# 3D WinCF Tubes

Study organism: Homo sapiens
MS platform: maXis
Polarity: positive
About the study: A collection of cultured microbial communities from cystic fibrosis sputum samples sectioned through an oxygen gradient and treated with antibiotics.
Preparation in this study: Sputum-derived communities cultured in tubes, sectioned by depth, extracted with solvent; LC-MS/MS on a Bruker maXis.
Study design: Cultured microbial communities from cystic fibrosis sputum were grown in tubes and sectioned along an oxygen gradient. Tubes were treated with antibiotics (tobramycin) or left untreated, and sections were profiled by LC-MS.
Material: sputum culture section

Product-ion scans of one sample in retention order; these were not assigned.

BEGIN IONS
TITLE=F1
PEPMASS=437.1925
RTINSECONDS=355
437.192 100
360.249 17
321.241 16
246.219 16
330.936 16
191.081 15
226.015 15
271.172 14
297.244 14
79.052 13
245.054 13
192.918 13
281.945 13
91.055 12
END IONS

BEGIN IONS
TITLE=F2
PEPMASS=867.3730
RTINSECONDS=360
453.166 100
437.193 32
455.167 19
453.251 15
136.074 10
438.197 10
454.170 10
550.950 9
383.273 9
498.270 9
644.818 9
482.215 9
604.208 8
700.417 8
END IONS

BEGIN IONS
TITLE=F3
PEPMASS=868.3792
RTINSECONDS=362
453.167 100
455.162 20
454.173 20
437.195 17
438.197 13
454.242 12
232.094 9
351.210 8
282.837 8
603.517 8
242.945 8
490.971 8
455.038 7
685.139 7
END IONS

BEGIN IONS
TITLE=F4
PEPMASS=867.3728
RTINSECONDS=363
453.168 100
454.169 23
455.173 17
437.190 15
102.051 9
651.244 7
617.018 7
452.544 6
454.248 6
439.214 6
336.025 6
459.783 6
438.200 6
167.117 5
END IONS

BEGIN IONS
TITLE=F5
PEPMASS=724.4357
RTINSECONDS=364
437.194 100
438.197 23
175.041 15
209.175 13
397.023 12
104.102 12
338.256 12
407.207 12
310.239 11
685.441 11
546.196 11
201.030 10
383.737 10
276.785 10
END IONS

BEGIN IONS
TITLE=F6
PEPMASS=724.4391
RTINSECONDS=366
437.193 100
438.195 36
439.210 14
249.166 7
595.115 7
184.132 7
467.169 7
438.264 6
375.183 6
422.969 6
311.157 6
143.065 6
274.894 6
516.850 6
END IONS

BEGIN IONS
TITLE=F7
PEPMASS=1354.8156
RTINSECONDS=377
452.276 100
453.280 30
903.546 20
454.290 14
904.551 12
1028.446 6
434.312 6
905.565 6
294.802 6
362.944 6
1083.130 5
1260.617 5
318.067 5
451.201 5
END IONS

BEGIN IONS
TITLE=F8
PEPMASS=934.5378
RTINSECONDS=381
452.275 100
453.282 44
311.257 36
434.263 30
474.254 28
454.291 23
462.267 22
337.273 16
490.219 16
312.264 16
284.045 15
496.238 14
785.370 14
422.213 14
END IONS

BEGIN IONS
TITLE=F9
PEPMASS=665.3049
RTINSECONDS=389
339.289 100
340.294 31
247.057 25
184.073 23
81.075 17
191.865 17
310.298 16
339.957 16
340.354 16
373.188 16
293.238 15
456.125 15
151.012 14
229.053 14
END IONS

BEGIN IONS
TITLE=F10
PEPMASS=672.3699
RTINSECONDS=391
339.288 100
162.076 73
340.292 22
265.252 9
155.013 8
672.365 7
475.277 6
419.253 6
247.059 6
476.272 6
341.294 5
125.098 5
144.066 5
95.087 5
END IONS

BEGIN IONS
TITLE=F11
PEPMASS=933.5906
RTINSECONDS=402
339.289 100
454.294 60
476.273 32
480.308 30
340.291 30
313.273 22
481.312 16
455.294 16
436.281 15
477.279 15
518.321 7
341.298 7
339.330 7
456.293 6
END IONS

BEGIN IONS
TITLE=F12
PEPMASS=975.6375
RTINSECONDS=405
496.340 100
497.344 30
518.318 12
104.106 11
498.345 7
184.072 6
502.287 5
519.322 5
498.253 5
604.198 5
480.327 4
339.296 4
701.397 4
82.949 4
END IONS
